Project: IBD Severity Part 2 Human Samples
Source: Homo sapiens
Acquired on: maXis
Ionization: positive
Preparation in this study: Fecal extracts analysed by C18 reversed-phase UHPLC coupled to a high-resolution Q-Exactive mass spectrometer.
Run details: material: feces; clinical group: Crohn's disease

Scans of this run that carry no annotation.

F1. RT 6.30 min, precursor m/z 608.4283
# ProductMz,intensity
102.057,5
291.169,4
339.264,5
357.279,100
358.284,29
359.291,7
412.274,10
413.281,6
449.255,8
450.262,7
501.217,5
523.227,5
562.209,6
567.272,5
579.224,10
580.215,7

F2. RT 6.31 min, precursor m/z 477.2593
# ProductMz,intensity
80.951,6
135.117,8
164.109,5
176.151,5
191.117,6
306.278,10
323.163,5
395.227,32
396.231,10
411.231,5
413.238,57
414.243,9
415.282,21
416.299,7
421.236,6
429.240,6
431.245,100
432.251,26
437.257,6
438.259,8
449.260,59
450.262,20
467.265,33
468.272,12
474.328,5

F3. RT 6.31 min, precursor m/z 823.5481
# ProductMz,intensity
303.117,5
431.150,5
431.244,20
447.245,10
449.255,13
465.252,5
467.258,6
627.890,10
628.395,7
768.369,5
823.538,100

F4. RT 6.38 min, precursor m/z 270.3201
# ProductMz,intensity
102.129,9
129.067,2
132.928,3
184.020,2
184.206,5
185.209,4
186.222,50
187.226,14
270.318,100

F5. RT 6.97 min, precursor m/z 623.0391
# ProductMz,intensity
331.953,5
351.959,5
353.960,4
393.970,12
413.979,7
415.974,10
455.985,8
457.984,4
475.994,12
477.990,23
540.006,73
541.009,9
558.018,23
623.031,100

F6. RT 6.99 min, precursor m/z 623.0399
# ProductMz,intensity
331.953,4
351.960,4
353.961,3
393.973,13
413.979,7
415.974,8
455.989,12
457.980,5
475.995,15
477.991,23
478.987,4
540.006,78
541.009,10
558.017,26
623.032,100

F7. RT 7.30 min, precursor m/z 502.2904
# ProductMz,intensity
397.241,26
398.246,7
415.253,55
416.257,18
433.264,60
434.267,17
435.271,4
451.273,100
452.275,27
453.275,7

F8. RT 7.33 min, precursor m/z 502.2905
# ProductMz,intensity
397.241,21
398.246,6
415.253,54
416.256,19
433.264,81
434.270,20
435.268,7
451.274,100
452.278,31
453.280,5

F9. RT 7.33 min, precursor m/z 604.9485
# ProductMz,intensity
83.087,10
95.088,5
109.103,7
149.134,7
163.149,6
177.167,4
191.181,4
195.139,5
203.182,5
235.168,4
249.188,5
263.203,11
275.203,4
341.290,8
357.285,22
359.295,100
360.297,42
397.241,6
415.254,17
433.263,14
434.259,4
438.267,4
451.276,9
537.230,5
557.289,5
557.407,4
583.221,4
594.379,4

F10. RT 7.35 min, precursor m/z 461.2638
# ProductMz,intensity
95.086,5
123.117,5
165.092,16
397.244,50
398.248,10
415.254,67
416.255,21
417.260,8
433.262,81
434.269,19
451.275,100
452.269,27
453.283,4

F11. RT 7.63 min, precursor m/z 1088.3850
# ProductMz,intensity
467.350,37
468.350,13
644.011,100
644.071,7
644.128,5
645.018,10
683.019,5
901.364,5

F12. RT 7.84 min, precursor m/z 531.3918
# ProductMz,intensity
255.947,47
324.903,100
401.253,79
469.298,57
505.316,43

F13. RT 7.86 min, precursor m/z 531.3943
# ProductMz,intensity
80.945,100
82.946,67
262.925,72
271.052,90

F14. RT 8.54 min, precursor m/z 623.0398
# ProductMz,intensity
125.993,5
331.954,8
351.960,4
393.973,14
395.970,3
413.980,6
415.974,5
455.988,12
457.986,4
475.998,10
477.989,25
540.006,70
541.006,8
558.017,24
623.032,100

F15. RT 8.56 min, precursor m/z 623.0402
# ProductMz,intensity
331.953,8
351.959,4
393.970,11
413.980,8
415.974,9
455.991,10
457.982,4
475.995,14
477.989,25
540.007,76
541.007,9
558.017,25
559.020,4
623.032,100

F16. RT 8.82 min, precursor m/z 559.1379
# ProductMz,intensity
107.968,4
184.890,6
224.073,3
225.061,4
242.856,4
559.133,100

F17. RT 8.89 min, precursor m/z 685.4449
# ProductMz,intensity
226.956,6
481.427,5
685.437,100

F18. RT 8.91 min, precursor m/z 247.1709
# ProductMz,intensity
66.034,8
107.061,14
124.087,100
125.089,14
148.088,6
165.113,9

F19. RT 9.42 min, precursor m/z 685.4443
# ProductMz,intensity
284.815,100
352.800,77

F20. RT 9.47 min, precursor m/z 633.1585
# ProductMz,intensity
73.047,21
80.947,30
123.044,17
150.043,19
223.067,29
224.064,26
225.062,26
226.043,18
242.848,19
281.059,17
285.010,17
287.007,22
300.062,30
355.069,28
357.068,100
359.032,26
359.063,18
360.031,36
361.024,26
371.098,23
448.114,18
630.493,17

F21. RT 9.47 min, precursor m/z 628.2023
# ProductMz,intensity
73.049,8
167.059,10
184.888,6
207.032,9
223.063,50
224.066,15
225.044,20
267.001,7
281.052,14
282.059,9
285.009,35
286.010,8
297.084,8
299.061,28
301.060,12
342.031,7
355.070,100
356.069,36
357.066,17
358.089,9
359.026,17
360.029,7
361.029,9
371.098,22
372.102,17
373.094,9
429.095,13
625.037,20

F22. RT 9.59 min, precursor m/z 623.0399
# ProductMz,intensity
289.947,5
291.940,5
331.955,10
351.963,6
353.955,4
393.972,15
395.971,4
413.980,9
415.973,11
455.989,15
457.984,5
475.993,21
477.989,34
540.007,96
541.009,13
558.018,29
559.024,4
623.032,100

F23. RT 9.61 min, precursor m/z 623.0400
# ProductMz,intensity
331.951,5
349.965,3
351.959,6
373.966,4
393.971,12
413.976,11
415.973,11
455.988,13
457.983,5
475.995,16
477.991,28
478.988,4
540.005,72
541.007,8
558.015,22
623.031,100

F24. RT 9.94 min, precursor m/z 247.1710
# ProductMz,intensity
83.061,8
107.062,10
124.088,100
125.091,9
148.088,19
194.868,5

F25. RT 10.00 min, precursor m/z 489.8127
# ProductMz,intensity
80.948,21
82.946,18
90.978,16
115.967,9
184.890,24
226.896,12
280.868,11
289.794,11
316.797,19
318.793,23
334.809,16
335.816,9
336.803,18
354.817,16
360.323,11
361.796,15
363.789,25
379.803,16
381.804,52
399.809,9
408.791,11
415.810,9
426.798,50
471.796,10
487.326,14
487.365,26
487.414,100
489.807,10

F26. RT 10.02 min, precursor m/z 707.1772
# ProductMz,intensity
80.949,5
137.095,6
200.950,6
284.813,8
296.124,5
359.037,6
371.104,7
387.296,5
433.331,7
473.212,6
476.330,5
608.376,5
705.476,8
707.169,100

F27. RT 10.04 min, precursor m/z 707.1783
# ProductMz,intensity
73.066,1
147.067,1
216.921,1
223.068,2
224.063,2
226.053,1
284.817,1
285.009,2
286.007,1
287.006,1
299.060,2
355.068,4
356.075,3
357.072,6
358.069,1
360.035,1
361.026,2
362.021,2
371.106,1
373.102,2
430.078,2
447.710,1
495.261,1
595.532,1
607.389,1
704.587,1
707.169,100

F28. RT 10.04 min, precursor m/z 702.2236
# ProductMz,intensity
80.949,16
149.044,12
205.044,12
223.065,94
224.067,11
225.044,14
281.048,14
284.816,10
285.011,26
297.085,27
299.062,30
300.061,10
301.062,10
341.027,14
343.017,10
355.070,100
356.070,52
357.069,21
358.064,23
359.029,54
360.029,22
361.029,11
371.103,25
372.098,19
373.091,11
429.087,55
430.085,18
431.084,20

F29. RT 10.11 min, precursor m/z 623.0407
# ProductMz,intensity
289.945,4
291.941,4
331.956,9
351.961,6
373.963,3
393.972,17
395.969,5
413.978,9
415.970,10
455.987,13
457.981,6
475.994,19
477.990,29
478.990,5
540.007,82
541.012,10
558.019,27
559.020,4
623.032,100

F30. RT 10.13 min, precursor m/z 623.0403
# ProductMz,intensity
289.943,4
331.954,8
351.960,4
393.972,14
413.978,10
415.974,12
455.991,10
457.985,5
475.992,14
477.990,27
478.987,4
540.007,89
541.010,10
558.016,27
559.018,4
623.032,100

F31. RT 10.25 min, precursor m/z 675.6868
# ProductMz,intensity
64.979,10
80.948,22
82.947,9
83.087,6
90.978,8
104.994,5
109.102,7
111.117,8
123.042,15
123.118,7
135.116,11
184.893,11
209.084,8
216.927,9
227.137,5
283.114,6
284.816,12
285.815,7
303.307,9
321.316,21
338.343,100
339.347,24
342.773,20
352.800,6
355.261,14
357.281,10
360.328,8
673.492,13

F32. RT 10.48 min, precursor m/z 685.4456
# ProductMz,intensity
80.947,6
148.983,8
180.873,8
190.900,9
251.086,5
284.816,9
303.090,5
336.925,6
685.436,100

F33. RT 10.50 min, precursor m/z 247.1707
# ProductMz,intensity
59.931,7
66.036,8
75.951,5
83.061,20
107.061,23
124.087,100
125.090,17
145.968,8
148.087,13
165.119,4

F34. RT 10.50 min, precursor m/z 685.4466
# ProductMz,intensity
140.883,5
184.890,6
205.016,5
284.815,6
330.157,6
330.849,8
685.439,100

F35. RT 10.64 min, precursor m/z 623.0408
# ProductMz,intensity
289.947,4
331.954,7
351.961,5
393.970,15
413.979,7
415.975,8
455.986,12
457.984,8
475.991,16
477.989,27
540.007,86
541.005,8
558.015,25
559.021,4
623.032,100

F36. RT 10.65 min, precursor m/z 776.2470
# ProductMz,intensity
123.121,7
149.043,9
167.058,9
216.928,7
223.063,28
225.063,9
281.050,12
282.051,10
285.012,13
297.085,32
299.064,31
341.030,8
342.024,12
355.071,100
356.071,44
357.069,19
359.030,26
360.029,7
371.105,46
372.101,42
373.105,8
429.094,34
430.087,21
431.087,10
432.090,7
445.121,10
446.121,10
447.111,8

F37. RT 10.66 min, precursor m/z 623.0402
# ProductMz,intensity
269.936,4
331.956,4
351.959,4
353.962,3
393.974,14
395.965,4
413.982,7
414.962,4
415.975,8
455.986,14
475.997,13
476.998,3
477.990,29
478.987,3
540.006,76
541.010,11
558.019,22
623.031,100

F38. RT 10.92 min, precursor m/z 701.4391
# ProductMz,intensity
190.898,30
198.860,39
200.951,34
209.009,35
226.952,100
237.109,32
319.225,29
347.792,31
382.801,31
699.385,32
699.504,30

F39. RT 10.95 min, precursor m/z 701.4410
# ProductMz,intensity
123.044,83
158.964,78
208.894,91
226.955,85
252.869,67
284.812,100
286.991,67
302.813,100
349.207,64
380.743,79

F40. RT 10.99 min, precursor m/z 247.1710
# ProductMz,intensity
66.035,9
83.062,11
107.062,11
124.088,100
125.094,5
148.088,30
149.086,4
165.113,4

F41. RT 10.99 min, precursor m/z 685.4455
# ProductMz,intensity
80.950,6
137.059,5
162.998,5
184.893,6
209.080,5
226.954,7
282.904,7
685.436,100

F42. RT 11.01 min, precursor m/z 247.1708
# ProductMz,intensity
83.062,5
107.062,10
124.088,100
125.089,5
148.087,12

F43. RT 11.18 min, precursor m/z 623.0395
# ProductMz,intensity
267.938,4
287.947,6
290.010,6
291.940,5
329.957,6
331.954,14
333.951,5
351.960,9
352.949,4
353.956,5
371.974,5
373.967,6
393.970,26
411.980,6
413.976,8
415.975,20
455.991,16
475.995,28
477.988,44
540.007,98
541.009,15
558.017,44
559.021,5
623.031,100

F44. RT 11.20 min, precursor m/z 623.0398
# ProductMz,intensity
125.990,4
226.956,4
245.939,4
331.957,6
351.966,4
352.939,4
393.974,17
395.970,5
413.976,13
415.975,21
455.991,14
475.991,17
477.990,37
478.987,4
540.006,88
541.010,10
558.018,26
623.034,100

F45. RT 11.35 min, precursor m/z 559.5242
# ProductMz,intensity
80.951,7
82.947,7
90.976,16
101.062,7
158.966,6
163.001,8
184.889,11
216.929,12
218.922,9
226.956,11
251.124,6
310.307,7
330.846,7
369.198,6
557.444,6
557.497,15
559.517,100

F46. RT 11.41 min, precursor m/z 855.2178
# ProductMz,intensity
226.953,9
246.164,5
282.893,6
283.051,9
297.086,12
300.072,11
302.066,6
344.861,7
355.076,31
356.072,23
357.072,38
359.023,9
361.033,12
371.101,18
372.104,19
373.092,9
374.103,6
415.036,6
443.159,6
446.124,7
452.963,6
453.909,5
469.253,6
479.868,7
855.210,100

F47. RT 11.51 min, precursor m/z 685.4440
# ProductMz,intensity
80.949,46
90.978,71
156.992,28
158.967,44
216.923,80
218.921,38
226.956,100
229.084,30
364.934,32
367.169,38
405.150,30

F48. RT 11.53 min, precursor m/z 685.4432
# ProductMz,intensity
82.943,8
90.978,7
158.967,10
197.076,6
216.921,10
218.922,5
226.950,17
323.149,5
423.165,6
643.362,6
685.434,100

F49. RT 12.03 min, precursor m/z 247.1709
# ProductMz,intensity
83.061,15
107.062,8
124.088,100
125.090,7
148.088,21
165.113,4

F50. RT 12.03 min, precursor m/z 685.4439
# ProductMz,intensity
80.948,7
158.962,4
178.900,5
195.098,5
216.923,19
218.918,9
226.949,9
342.867,4
685.435,100

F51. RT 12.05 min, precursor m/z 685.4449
# ProductMz,intensity
90.978,8
158.962,5
216.924,21
221.120,4
226.951,15
237.111,6
294.947,5
315.188,5
355.073,4
459.344,5
557.854,4
685.437,100
